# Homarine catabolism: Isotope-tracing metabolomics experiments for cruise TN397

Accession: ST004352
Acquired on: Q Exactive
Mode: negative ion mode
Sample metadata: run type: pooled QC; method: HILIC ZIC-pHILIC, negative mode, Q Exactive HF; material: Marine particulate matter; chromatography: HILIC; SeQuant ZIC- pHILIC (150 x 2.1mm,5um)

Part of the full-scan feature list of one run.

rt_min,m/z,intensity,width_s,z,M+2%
17.93,149.0540,5.8e4,25,-,-
17.93,207.9529,4.8e4,71,-,-
17.93,256.9466,4.1e4,14,-,-
17.93,217.0726,4.0e4,7,-,-
17.95,66.0165,5.9e4,6,-,-
17.96,196.0624,6.8e4,10,-,-
17.96,203.0568,4.8e4,8,-,-
18.01,134.8936,1.5e5,9,-,-
18.01,141.0658,6.8e4,5,-,-
18.01,159.0303,6.8e4,18,-,-
18.01,180.0771,4.5e4,6,-,-
18.01,97.9720,4.2e4,18,-,-
18.03,153.0296,4.3e4,6,-,-
18.07,98.9547,4.1e5,8,-,-
18.07,136.9390,3.6e5,6,-,-
18.07,80.9156,2.9e5,9,-,-
18.07,78.9177,2.3e5,6,-,-
18.07,93.0446,5.5e4,34,-,-
18.07,112.0029,4.6e4,17,-,-
18.07,146.0462,4.5e4,6,-,-
18.07,167.0568,4.3e4,8,-,-
18.07,139.0616,4.3e4,26,-,-
18.09,80.0106,4.5e4,9,-,-
18.10,144.0558,1.9e5,218,-,-
18.10,137.0459,9.5e4,6,-,-
18.10,148.0620,6.2e4,31,-,-
18.10,205.0726,6.0e4,33,-,-
18.10,125.0709,5.3e4,13,-,-
18.10,155.0454,5.2e4,16,-,-
18.10,66.0165,5.0e4,8,-,-
18.10,199.0620,4.9e4,16,-,-
18.10,155.0354,4.7e4,9,-,-
18.12,176.0458,6.1e4,9,-,-
18.12,169.0512,5.6e4,18,-,-
18.12,207.0884,5.5e4,9,-,-
18.12,176.0822,4.9e4,19,-,-
18.13,211.9121,4.9e4,10,-,-
18.15,99.0076,5.6e4,6,-,-
18.15,172.0509,4.3e4,7,-,-
18.16,61.0043,6.4e4,12,-,-
18.16,80.0242,5.1e4,16,-,-
18.18,168.0407,4.1e4,8,-,-
18.20,61.0173,5.2e5,18,-,-
18.20,61.0010,3.4e5,11,-,-
18.20,141.0295,5.7e4,30,-,-
18.20,93.0276,5.4e4,110,-,-
18.20,199.0734,4.4e4,7,-,-
18.30,156.9422,4.1e4,12,-,-
18.32,116.9274,4.5e5,11,-,-
18.32,213.0735,7.9e4,17,-,-
18.33,208.9495,5.7e4,5,-,-
18.35,122.0713,5.6e4,18,-,-
18.37,134.9809,1.9e5,47,-,-
18.37,256.9465,5.4e4,12,-,-
18.37,121.0590,4.2e4,12,-,-
18.37,162.0300,4.2e4,5,-,-
18.37,180.0771,4.0e4,9,-,-
18.38,137.0459,9.2e4,33,-,-
18.38,102.9875,6.2e4,38,-,-
18.40,66.0165,4.9e4,10,-,-
18.43,114.0549,4.8e4,11,-,-
18.44,117.0447,6.0e4,9,-,-
18.44,141.0295,5.2e4,30,-,-
18.44,137.0539,5.2e4,24,-,-
18.44,118.0036,4.5e4,9,-,-
18.46,214.0801,8.3e4,42,-,-
18.47,82.9598,9.4e4,18,-,-
18.47,93.0195,8.6e4,20,-,-
18.47,93.0002,4.3e4,7,-,-
18.49,210.0591,1.6e5,21,-,-
18.49,167.0567,5.5e4,20,-,-
18.49,215.0094,5.5e4,14,-,-
18.49,176.0571,4.4e4,15,-,-
18.50,237.1241,7.3e4,5,-,-
18.50,196.0624,5.7e4,16,-,-
18.52,61.0012,3.9e5,6,-,-
18.52,136.9391,2.3e5,6,-,-
18.52,78.9177,2.2e5,5,-,-
18.52,134.8936,1.4e5,6,-,-
18.52,68.0242,8.3e4,37,-,-
18.52,158.0351,7.1e4,34,-,-
18.52,176.0458,5.6e4,14,-,-
18.52,172.0508,5.2e4,18,-,-
18.52,96.0192,5.0e4,46,-,-
18.53,92.0494,1.8e5,113,-,-
18.53,129.0547,8.3e4,11,-,-
18.55,283.2643,5.6e4,5,-,-
18.57,157.0113,6.4e4,103,-,-
18.57,150.9586,5.9e4,24,-,-
18.57,61.0367,5.5e4,14,-,-
18.58,215.0738,1.2e5,38,-,-
18.60,149.9618,6.1e4,91,-,-
18.61,141.0005,1.2e5,30,-,-
18.61,61.0048,6.7e4,21,-,-
18.63,119.0352,5.6e4,19,-,-
18.64,76.9901,4.8e5,111,-,-
18.64,93.0334,3.2e5,381,-,-
18.64,136.9390,1.8e5,5,-,-
18.64,214.0806,1.3e5,28,-,-
18.64,112.0141,7.7e4,30,-,-
18.64,123.0301,6.4e4,119,-,-
18.64,84.0443,5.6e4,17,-,-
18.64,148.1122,4.7e4,6,-,-
18.64,92.0129,4.4e4,12,-,-
18.66,61.0270,1.0e5,40,-,-
18.66,180.0771,4.8e4,11,-,-
18.66,237.1241,4.5e4,10,-,-
18.66,177.0411,4.2e4,6,-,-
18.67,228.0696,7.1e4,31,-,-
18.67,128.0091,6.0e4,27,-,-
18.69,147.0555,6.1e4,16,-,-
18.69,165.0406,5.1e4,15,-,-
18.69,121.0590,5.0e4,22,-,-
18.69,196.0623,4.4e4,16,-,-
18.69,148.0619,4.3e4,14,-,-
18.70,205.0727,7.1e4,8,-,-
18.70,211.9120,7.0e4,9,-,-
18.70,225.0890,6.6e4,24,-,-
18.70,212.2351,5.8e4,5,-,-
18.70,122.0712,4.3e4,19,-,-
18.70,122.0236,4.1e4,17,-,-
18.72,204.0885,5.4e4,23,-,-
18.73,61.0067,4.9e4,21,-,-
18.77,138.9312,1.8e5,13,-,-
18.77,92.9587,9.5e4,76,-,-
18.77,176.0822,5.9e4,19,-,-
18.77,188.0935,4.5e4,6,-,-
18.77,113.0232,4.1e4,8,-,-
18.78,158.9245,4.3e5,11,-,-
18.78,88.0392,4.2e4,14,-,-
18.80,78.9578,1.4e5,14,-,-
18.80,214.0814,1.2e5,10,-,-
18.80,205.1594,6.7e4,32,-,-
18.80,107.0368,6.5e4,9,-,-
18.80,93.0446,5.6e4,18,-,-
18.80,260.8612,5.5e4,9,-,-
18.80,153.0297,4.6e4,6,-,-
18.81,61.0042,5.4e4,5,-,-
18.83,215.0094,4.2e4,18,-,-
18.84,210.0781,7.7e4,14,-,-
18.86,99.0076,4.9e4,20,-,-
18.87,213.0881,5.9e4,10,-,-
18.87,115.0056,5.3e4,78,-,-
18.87,180.0772,5.2e4,9,-,-
18.87,109.9409,5.0e4,15,-,-
18.89,61.0014,3.0e5,6,-,-
18.89,115.0502,5.8e4,56,-,-
18.89,117.0910,4.3e4,7,-,-
18.90,61.0174,3.7e5,8,-,-
18.90,112.0505,4.5e4,24,-,-
18.92,116.9274,3.7e5,34,-,-
18.92,80.0242,4.3e4,10,-,-
18.92,149.0346,4.2e4,42,-,-
18.93,155.0453,4.4e4,37,-,-
18.95,96.0443,6.1e4,24,-,-
18.95,61.0045,5.1e4,8,-,-
18.98,156.9422,5.2e4,21,-,-
18.98,227.0575,5.0e4,9,-,-
19.00,150.9585,4.6e4,7,-,-
19.01,143.0704,4.3e4,9,-,-
19.03,148.0619,4.4e4,15,-,-
19.04,61.0368,6.3e4,17,-,-
19.04,228.0887,6.3e4,18,-,-
19.04,89.9797,5.8e4,21,-,-
19.04,92.0259,4.9e4,8,-,-
19.04,168.0771,4.5e4,9,-,-
19.04,176.0570,4.4e4,30,-,-
19.04,122.0237,4.0e4,8,-,-
19.07,136.9391,1.3e5,6,-,-
19.07,213.0735,8.7e4,11,-,-
19.07,143.0353,7.1e4,18,-,-
19.12,147.0555,4.9e4,11,-,-
19.12,162.0300,4.8e4,10,-,-
19.12,99.0552,4.3e4,21,-,-
19.13,86.0235,4.7e5,104,-,-
19.13,103.0389,5.3e4,11,-,-
19.13,222.9295,4.8e4,10,-,-
19.13,169.0512,4.0e4,5,-,-
19.15,208.9495,6.5e4,48,-,-
19.15,112.0029,5.8e4,19,-,-
19.15,171.1383,4.8e4,12,-,-
19.15,96.0443,4.7e4,21,-,-
19.18,203.0933,7.5e4,37,-,-
19.21,61.0270,1.0e5,26,-,-
19.21,190.0616,4.4e4,10,-,-
19.23,107.0368,8.8e4,48,-,-
19.23,147.0555,5.3e4,7,-,-
19.23,96.0192,5.1e4,38,-,-
19.23,131.0434,4.3e4,8,-,-
19.23,243.0996,4.3e4,29,-,-
19.23,108.0322,4.1e4,19,-,-
19.24,155.0453,4.5e4,25,-,-
19.26,61.0011,4.2e5,8,-,-
19.26,143.1068,1.5e5,75,-,-
19.26,61.0430,5.9e4,6,-,-
19.26,162.0299,5.5e4,4,-,-
19.26,200.0573,5.0e4,23,-,-
19.26,170.0466,4.7e4,8,-,-
19.26,165.0407,4.6e4,62,-,-
19.26,185.0460,4.6e4,6,-,-
